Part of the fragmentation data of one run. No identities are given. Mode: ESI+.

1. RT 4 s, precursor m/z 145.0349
msms = [(122.0191,100.0),(121.9660,18.1),(97.0075,5.3),(84.9597,12.6),(62.9293,3.2)]

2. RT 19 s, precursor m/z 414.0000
msms = [(413.9980,6.7),(315.9795,3.5),(307.9933,2.7),(306.9931,100.0),(288.9827,81.1),(199.9899,15.2),(184.0725,5.6),(181.9792,31.0),(163.9781,43.1),(104.1068,2.8)]

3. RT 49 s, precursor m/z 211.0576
msms = [(211.0580,100.0),(205.9276,16.7),(200.9181,20.9),(193.9297,86.8),(188.9246,25.0),(187.9164,61.1),(170.9143,24.2),(84.9596,73.5),(69.0396,12.2),(62.0748,12.2),(51.0052,11.1)]

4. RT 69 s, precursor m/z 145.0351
msms = [(122.0191,100.0),(121.9658,7.7),(117.0696,5.3),(104.0088,4.3),(97.0074,7.7),(84.9598,14.9)]

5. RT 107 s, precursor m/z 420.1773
msms = [(420.1794,8.6),(264.7695,7.4),(184.0729,100.0),(104.1069,81.8),(86.0964,14.5)]

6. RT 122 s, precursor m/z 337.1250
msms = [(337.1246,100.0),(261.0098,5.3),(247.0922,10.2),(237.9576,7.0),(80.1078,4.8),(61.9219,4.4)]

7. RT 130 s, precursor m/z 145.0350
msms = [(145.0350,3.7),(122.0190,100.0),(121.9655,5.0),(117.0697,11.0),(115.0542,2.5),(104.0085,3.8),(97.0074,6.3),(84.9596,11.5)]

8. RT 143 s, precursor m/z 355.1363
msms = [(355.1363,100.0),(344.4249,8.2),(332.7472,7.5),(323.1107,9.8),(281.0981,6.8),(71.0755,5.1),(70.0653,10.3)]

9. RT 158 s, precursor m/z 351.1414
msms = [(351.1414,100.0),(334.1398,8.4),(333.1288,9.8),(319.1154,10.9),(301.7642,5.9),(272.3105,4.9),(184.0735,11.8),(180.1378,7.4),(120.0810,5.3),(118.8499,5.5),(110.0712,5.6),(104.1065,9.2),(102.0910,5.4),(90.9765,6.3),(86.0963,9.6),(84.0805,6.6),(64.9575,4.6)]

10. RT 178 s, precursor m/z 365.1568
msms = [(365.1568,100.0),(348.1496,3.9),(347.1459,61.9),(337.3202,3.0),(282.7187,3.0),(277.0709,3.6),(276.0702,31.2),(220.0094,36.1),(122.1388,3.9),(78.0580,2.6),(57.0340,2.4)]

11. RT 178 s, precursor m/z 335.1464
msms = [(335.1455,100.0),(317.1341,5.5),(303.1189,5.0),(284.8498,3.3),(232.1697,6.6),(139.8334,3.0),(107.0494,3.1),(104.1066,2.9),(83.0499,2.9),(81.0697,2.9),(68.1020,2.5),(59.0838,2.3)]

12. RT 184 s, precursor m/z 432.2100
msms = [(432.2063,100.0),(424.1775,8.7),(269.1124,7.6),(132.0088,9.5),(94.0231,7.3),(84.0810,15.2),(72.0808,7.2),(70.9523,7.7),(65.8836,6.6),(63.9786,6.2),(63.8895,6.9),(55.0504,6.8)]

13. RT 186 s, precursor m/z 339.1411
msms = [(339.1423,100.0),(307.1141,13.5),(191.0702,7.4),(86.0961,6.0),(81.0335,7.0)]

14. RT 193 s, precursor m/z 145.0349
msms = [(145.0350,2.1),(122.0190,100.0),(121.9660,6.3),(117.0696,20.9),(115.0540,2.8),(105.0696,2.5),(104.0082,3.7),(97.0074,6.0),(91.0541,2.6),(84.9596,7.6),(78.9971,2.3)]

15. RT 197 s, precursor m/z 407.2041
msms = [(284.7627,71.3),(183.0798,65.0),(133.0644,63.3),(107.0491,100.0),(104.9735,60.2),(104.1068,93.9),(91.0537,62.9),(86.0962,89.8),(81.0699,68.8),(57.0337,62.9)]

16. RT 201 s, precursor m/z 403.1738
msms = [(403.1729,100.0),(385.1633,13.4),(367.1541,9.0),(203.0690,11.2),(189.0906,9.8),(187.0746,9.3),(177.0905,12.1),(163.0748,10.8),(161.0958,11.8),(149.0592,11.0),(147.0807,10.9),(145.0633,8.4),(135.0802,13.6),(133.0646,9.6),(109.0648,23.0),(107.0490,26.9),(101.0228,9.9),(95.0492,24.2),(85.0285,12.4),(81.0699,9.8),(81.0338,8.7),(57.0339,8.8)]

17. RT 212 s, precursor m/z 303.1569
msms = [(303.1562,100.0),(285.1454,7.3),(285.1133,6.4),(243.1024,9.4),(242.1017,7.3),(215.1071,5.9),(184.0722,5.7),(173.0959,5.2),(159.0651,4.7),(155.0852,6.0),(133.0635,4.7),(123.0443,4.7),(121.0642,6.4),(117.0703,5.8),(109.0646,11.9),(107.0489,8.2),(104.1069,5.1),(95.0489,6.9),(81.0699,8.5),(57.0340,4.9),(55.0181,4.4)]

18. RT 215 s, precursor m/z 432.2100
msms = [(432.2052,100.0),(413.1841,5.1),(303.1156,5.5),(291.1573,8.7),(243.8421,4.4),(209.8936,5.2),(175.8666,5.3),(165.1234,5.4),(121.0286,5.0),(105.0692,7.3),(104.1068,5.9),(93.8612,5.2),(84.9997,3.8),(83.0494,4.2)]

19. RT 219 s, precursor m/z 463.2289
msms = [(463.2311,100.0),(445.2219,2.5),(403.8299,1.6),(329.6723,1.8),(184.0735,7.8),(129.0168,1.5),(104.1069,3.0),(76.0280,1.3),(65.9810,1.3),(51.0640,1.1)]

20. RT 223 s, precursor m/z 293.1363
msms = [(293.1353,100.0),(184.0728,7.1),(123.0798,7.6),(109.0645,13.4),(107.0490,7.4),(81.0701,10.2),(81.0337,6.9),(74.9632,6.3),(58.9604,5.3)]

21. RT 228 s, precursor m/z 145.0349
msms = [(145.0346,2.4),(122.0189,100.0),(121.9660,7.9),(117.0696,14.2),(115.0538,2.4),(105.0697,2.2),(104.0084,4.2),(97.0074,6.5),(91.0541,2.4),(84.9596,7.5),(78.9970,2.3)]

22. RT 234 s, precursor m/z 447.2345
msms = [(325.3376,67.5),(121.0648,74.3),(107.0491,59.6),(93.0694,73.1),(73.0285,72.2),(57.0339,100.0)]

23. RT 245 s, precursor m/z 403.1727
msms = [(403.1706,100.0),(385.1604,10.5),(384.3501,4.9),(188.1589,4.6),(184.0718,4.8),(163.0765,4.6),(159.0804,6.5),(149.0593,6.8),(145.0655,4.7),(137.0594,6.1),(135.0429,7.2),(129.0692,8.4),(121.0640,5.2),(117.0697,6.8),(115.0388,6.6),(111.0440,7.0),(109.0648,11.0),(107.0488,8.8),(95.0489,5.4),(81.0698,10.8),(81.0333,5.1),(79.0541,4.9)]

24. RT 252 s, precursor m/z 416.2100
msms = [(416.2113,100.0),(321.8255,5.1),(277.7840,4.8),(218.1791,5.5),(114.9144,4.6),(104.1067,5.3),(86.0964,4.7),(85.9815,5.5),(79.0542,4.8)]

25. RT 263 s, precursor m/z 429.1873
msms = [(411.1762,62.7),(369.1956,100.0),(265.0689,65.8),(193.0477,72.1),(184.0730,56.8),(105.8669,46.7),(104.1064,47.1),(74.0651,53.7)]

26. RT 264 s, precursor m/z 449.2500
msms = [(449.2539,100.0),(311.8495,3.8),(184.0732,6.5),(123.0554,25.7),(104.8887,3.1)]

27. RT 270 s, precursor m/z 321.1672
msms = [(321.1628,100.0),(289.1400,10.7),(184.0728,11.6),(104.1069,9.6),(81.0699,9.8),(79.0541,9.2),(67.0547,9.7),(63.0441,7.0),(61.9387,7.0),(57.0338,8.7)]

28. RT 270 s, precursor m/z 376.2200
msms = [(376.2164,100.0),(359.7904,14.3),(357.2022,13.8),(339.1960,14.1),(321.1044,14.7),(291.7565,15.7),(169.1011,15.5),(145.0638,15.1),(143.0853,14.4),(131.0854,15.3),(129.0693,16.6),(107.0491,15.0),(100.8584,15.3),(94.9053,14.1),(91.0542,16.4),(86.0956,11.9),(81.0701,15.5),(79.0541,19.5),(71.0856,11.6),(67.0546,13.5),(67.0364,11.3)]

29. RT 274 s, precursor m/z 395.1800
msms = [(395.1815,100.0),(377.2685,3.6),(228.9187,4.1),(184.0727,4.9),(147.0799,3.2),(111.0809,4.0),(104.1069,4.5),(94.0797,3.4),(93.0697,3.4),(69.0703,3.3),(57.9943,2.9)]

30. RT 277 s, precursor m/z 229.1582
msms = [(229.1605,70.4),(211.1477,23.0),(201.1634,8.1),(185.1326,16.7),(173.1171,22.8),(169.1010,22.5),(157.1010,6.2),(155.1063,8.2),(155.0855,17.6),(145.1010,6.9),(131.0856,8.2),(129.0698,5.8),(127.0325,25.2),(119.0852,19.2),(117.0696,14.3),(109.1010,100.0),(105.0698,6.6),(95.0853,18.7),(81.0699,15.2),(67.0545,70.4),(60.0810,5.8),(57.0340,6.8)]

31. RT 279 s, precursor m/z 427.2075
msms = [(427.2082,100.0),(256.8981,1.4),(136.0612,1.6),(56.9107,1.1)]

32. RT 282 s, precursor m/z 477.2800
msms = [(477.2805,100.0),(363.0100,4.1),(271.2650,3.7),(186.0020,4.0),(184.0723,6.5),(155.8652,3.6)]

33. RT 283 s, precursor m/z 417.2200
msms = [(349.3455,75.3),(283.3097,66.6),(129.0701,100.0),(91.0538,97.1)]

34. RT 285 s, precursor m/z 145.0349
msms = [(145.0347,3.9),(140.0293,2.1),(122.0189,100.0),(121.9659,21.4),(117.0697,8.3),(105.0696,2.1),(104.0084,3.2),(103.9554,2.3),(97.0074,6.0),(84.9596,5.7),(62.9294,2.9)]

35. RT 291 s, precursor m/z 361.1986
msms = [(361.1989,100.0),(347.1247,6.7),(343.2244,6.2),(325.2193,5.9),(309.1363,6.2),(184.0723,6.6),(133.1005,6.1),(129.0685,4.7),(107.0852,7.2),(93.0695,5.8),(81.0700,8.4),(79.0547,5.6),(51.0024,4.1)]

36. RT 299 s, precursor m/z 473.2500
msms = [(473.2505,100.0),(266.1475,5.4),(213.8296,3.3),(184.0727,11.5),(95.8605,3.1)]

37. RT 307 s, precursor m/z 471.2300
msms = [(471.2343,100.0),(385.1968,14.0),(369.1971,5.6),(351.3207,4.7),(351.1832,19.5),(230.1357,3.7),(219.9686,3.9),(184.0728,6.6),(104.1072,6.1),(61.0917,3.5)]

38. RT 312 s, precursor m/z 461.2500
msms = [(461.2548,100.0),(364.2014,6.9),(351.1837,6.5),(184.0728,36.6),(169.0252,11.6),(125.1169,6.0),(106.8810,6.5),(86.0964,7.7),(83.0163,6.4)]

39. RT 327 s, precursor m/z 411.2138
msms = [(411.2139,100.0),(247.0936,3.5),(184.0731,3.5),(169.9293,2.6),(128.9571,2.6),(86.0966,2.7)]

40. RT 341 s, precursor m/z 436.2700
msms = [(436.2744,100.0),(423.2067,4.6),(237.1868,4.2),(184.0728,21.9),(86.0963,6.9)]

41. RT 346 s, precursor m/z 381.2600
msms = [(381.2602,100.0),(209.1150,1.9)]

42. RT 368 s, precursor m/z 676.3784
msms = [(676.3821,3.3),(617.3076,10.9),(494.3167,3.3),(493.3127,19.1),(449.2868,3.0),(313.2724,7.3),(185.0764,4.6),(184.0731,100.0),(181.0469,3.5),(146.9814,12.5),(124.9997,5.8),(104.1068,4.2),(86.0964,42.0),(60.0811,2.8)]

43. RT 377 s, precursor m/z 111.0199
msms = [(106.0146,2.1),(98.0070,10.5),(97.0094,44.1),(89.0018,26.0),(88.9521,5.7),(88.0041,100.0),(87.0039,45.5),(78.9990,2.6),(77.9987,6.8),(70.9420,16.6)]

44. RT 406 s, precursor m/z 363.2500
msms = [(363.2505,100.0),(263.1311,6.3),(204.0595,6.2),(184.0732,8.6),(153.9187,5.2),(119.0324,5.9),(95.0855,5.5),(83.0859,4.8),(67.0545,6.4)]

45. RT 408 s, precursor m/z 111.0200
msms = [(98.0070,9.2),(97.0094,40.4),(96.0091,4.4),(89.0018,22.4),(88.9523,2.7),(88.0041,100.0),(87.0040,42.0),(78.9988,2.9),(77.9988,6.5),(70.9420,10.7)]

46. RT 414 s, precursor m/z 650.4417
msms = [(186.0776,2.7),(185.0766,10.3),(184.0730,100.0),(124.9994,5.3),(86.0963,11.1),(60.0812,2.2)]

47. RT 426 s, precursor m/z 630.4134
msms = [(571.2952,5.8),(447.3049,17.8),(184.0730,100.0),(146.9815,13.2),(124.9995,7.0),(104.1067,3.0),(86.0964,29.7),(85.0285,4.5),(71.0856,2.4),(60.0812,2.7),(57.0702,2.1)]

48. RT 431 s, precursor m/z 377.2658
msms = [(377.2659,100.0),(184.0735,3.7),(107.9384,2.2),(95.0854,2.7),(91.9109,2.9),(85.1007,2.4),(71.0856,2.7),(67.0544,2.3),(59.9792,1.8)]

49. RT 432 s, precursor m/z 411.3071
msms = [(411.3075,100.0),(370.8862,2.5),(353.3662,2.2),(330.8201,3.0),(184.0733,12.5),(86.0963,2.9),(63.9762,2.2),(58.9832,1.6)]

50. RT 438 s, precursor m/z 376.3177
msms = [(376.3181,100.0),(345.2444,1.2),(113.0111,0.9),(91.9132,0.9),(84.9597,2.0)]

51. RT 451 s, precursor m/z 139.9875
msms = [(139.9875,4.7),(116.9717,100.0),(113.9635,2.7),(98.9611,8.7),(74.0965,11.2),(72.9372,3.8),(67.9351,2.8),(57.9352,15.2),(56.9652,2.4)]

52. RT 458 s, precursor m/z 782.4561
msms = [(699.8321,5.9),(264.2679,23.8),(248.8826,5.0),(184.0730,100.0),(146.9810,5.8),(136.9882,4.7),(130.9899,4.9),(86.0964,32.7),(76.0028,4.1)]

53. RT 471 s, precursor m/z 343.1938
msms = [(343.1920,100.0),(266.1887,3.5),(264.2674,14.1),(184.0729,23.0),(178.1006,3.2),(71.9518,3.3),(56.9651,5.9)]

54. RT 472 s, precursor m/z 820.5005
msms = [(638.4482,2.5),(637.4457,11.5),(185.0766,2.8),(184.0730,100.0),(146.9816,13.2),(86.0964,49.1),(60.0811,2.4)]

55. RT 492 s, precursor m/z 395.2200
msms = [(349.1888,47.1),(331.1776,100.0),(330.1797,8.3),(313.1668,38.3),(209.0833,18.5),(203.0207,26.3),(199.0257,16.3),(191.0207,14.8),(189.0051,83.3),(187.0265,28.4),(185.0105,18.4),(181.0517,14.0),(177.0049,35.0),(174.9896,64.6),(173.0105,66.6),(170.9952,23.1),(158.9946,38.9),(145.0155,17.9),(142.9997,14.6),(130.9999,21.5),(116.9841,27.0),(116.9717,39.4)]

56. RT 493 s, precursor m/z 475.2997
msms = [(419.2352,12.4),(364.1754,11.7),(363.1712,100.0),(341.3045,6.4),(307.1083,69.1),(251.0463,82.9),(196.1427,2.7),(173.2113,3.1),(164.9045,2.6),(134.9815,15.7),(57.0703,28.9)]

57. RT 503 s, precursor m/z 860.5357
msms = [(641.4313,3.9),(185.0767,4.2),(184.0731,100.0),(158.9869,3.0),(146.9816,12.6),(124.9997,4.0),(86.0963,47.7),(71.0734,4.4),(68.9761,2.8)]

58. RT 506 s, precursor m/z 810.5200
msms = [(627.4575,10.4),(264.2685,9.5),(184.0731,100.0),(146.9815,19.3),(124.9994,6.0),(95.0854,2.5),(86.0965,41.6),(71.0732,2.3),(67.0544,2.3)]

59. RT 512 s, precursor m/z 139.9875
msms = [(139.9876,5.3),(116.9717,100.0),(98.9612,8.8),(74.0966,14.6),(72.9373,3.4),(57.9352,16.0)]

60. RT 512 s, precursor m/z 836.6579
msms = [(836.6563,5.8),(653.4770,22.0),(559.8769,3.2),(548.3291,3.0),(540.9739,3.1),(484.3213,4.5),(397.7025,2.9),(184.0732,100.0),(146.9813,28.5),(95.0850,2.8),(86.0964,85.9),(71.0732,3.6),(69.0700,2.8),(65.8862,2.2),(60.9561,2.4)]

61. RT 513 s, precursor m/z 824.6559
msms = [(824.6524,15.8),(773.7096,3.5),(755.9346,3.4),(386.4741,3.3),(185.0760,3.0),(184.0730,100.0),(180.9778,3.0),(90.0218,2.6),(86.0965,14.8)]

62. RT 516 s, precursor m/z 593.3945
msms = [(593.3951,100.0),(549.2891,6.4),(526.3503,4.9),(519.3170,5.7),(463.3373,6.9),(310.3093,47.7),(272.0174,5.3),(184.0733,8.2)]

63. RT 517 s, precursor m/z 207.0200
msms = [(190.0963,3.1),(184.0008,11.0),(165.9902,4.3),(165.1132,9.3),(156.9902,3.6),(148.0864,4.2),(133.9740,27.8),(123.0929,2.2),(116.9712,2.3),(115.9639,100.0),(113.9636,3.0),(103.0258,2.4),(58.0654,2.4)]

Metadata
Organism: Mus musculus
Mass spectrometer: Q Exactive
Preparation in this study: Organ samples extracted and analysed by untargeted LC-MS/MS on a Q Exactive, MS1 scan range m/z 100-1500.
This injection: sex: female
Project: ABX 3D Mouse Plates 22-28
